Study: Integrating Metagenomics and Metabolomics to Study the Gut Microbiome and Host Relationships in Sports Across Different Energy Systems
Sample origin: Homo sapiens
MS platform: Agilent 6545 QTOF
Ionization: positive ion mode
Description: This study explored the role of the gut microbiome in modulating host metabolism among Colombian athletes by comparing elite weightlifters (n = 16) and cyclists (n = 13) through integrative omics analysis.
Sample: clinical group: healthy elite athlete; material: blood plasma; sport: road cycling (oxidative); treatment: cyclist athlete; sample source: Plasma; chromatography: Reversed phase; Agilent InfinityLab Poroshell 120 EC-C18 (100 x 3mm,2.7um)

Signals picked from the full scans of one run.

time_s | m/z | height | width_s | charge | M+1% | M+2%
9 | 130.966 | 1.6e3 | 6 | - | - | -
13 | 156.974 | 1.7e3 | 17 | - | - | -
29 | 107.049 | 1.8e3 | 9 | - | - | -
31 | 174.900 | 2.9e3 | 5 | - | - | -
33 | 110.072 | 5.4e3 | 3 | - | - | -
33 | 959.966 | 5.3e3 | 4 | - | - | -
36 | 412.973 | 8.1e3 | 4 | - | - | -
37 | 390.991 | 8.3e3 | 5 | - | - | -
37 | 369.010 | 6.9e3 | 3 | - | - | -
37 | 146.118 | 6.5e3 | 3 | - | - | -
37 | 279.057 | 6.3e3 | 3 | - | - | -
37 | 269.048 | 4.7e3 | 3 | - | - | -
37 | 160.034 | 3.5e3 | 8 | - | - | -
37 | 132.003 | 3.0e3 | 3 | - | - | -
37 | 389.973 | 2.4e3 | 4 | - | - | -
37 | 175.120 | 2.3e3 | 6 | - | - | -
37 | 398.998 | 2.0e3 | 4 | - | - | -
38 | 85.029 | 9.1e3 | 4 | - | - | -
38 | 142.087 | 7.3e3 | 4 | - | - | -
38 | 145.050 | 6.3e3 | 3 | - | - | -
38 | 959.198 | 6.1e3 | 3 | - | - | -
38 | 258.111 | 5.0e3 | 3 | - | - | -
38 | 485.359 | 3.9e3 | 4 | - | - | -
38 | 241.156 | 3.1e3 | 4 | - | - | -
38 | 324.002 | 3.0e3 | 7 | - | - | -
38 | 271.090 | 2.3e3 | 4 | - | - | -
38 | 405.947 | 2.0e3 | 4 | - | - | -
38 | 996.136 | 2.0e3 | 4 | - | - | -
38 | 101.060 | 1.8e3 | 4 | - | - | -
38 | 98.097 | 1.8e3 | 4 | - | - | -
39 | 974.155 | 8.9e3 | 5 | 1 | 54 | 18
39 | 116.071 | 8.8e3 | 8 | 1 | 9 | -
39 | 123.044 | 6.7e3 | 4 | - | - | -
39 | 119.049 | 6.3e3 | 4 | - | - | -
39 | 682.064 | 5.2e3 | 5 | - | - | -
39 | 135.045 | 2.3e3 | 4 | - | - | -
39 | 367.992 | 2.1e3 | 5 | - | - | -
39 | 383.967 | 2.1e3 | 5 | - | - | -
39 | 264.989 | 1.9e3 | 8 | - | - | -
39 | 147.044 | 1.7e3 | 3 | - | - | -
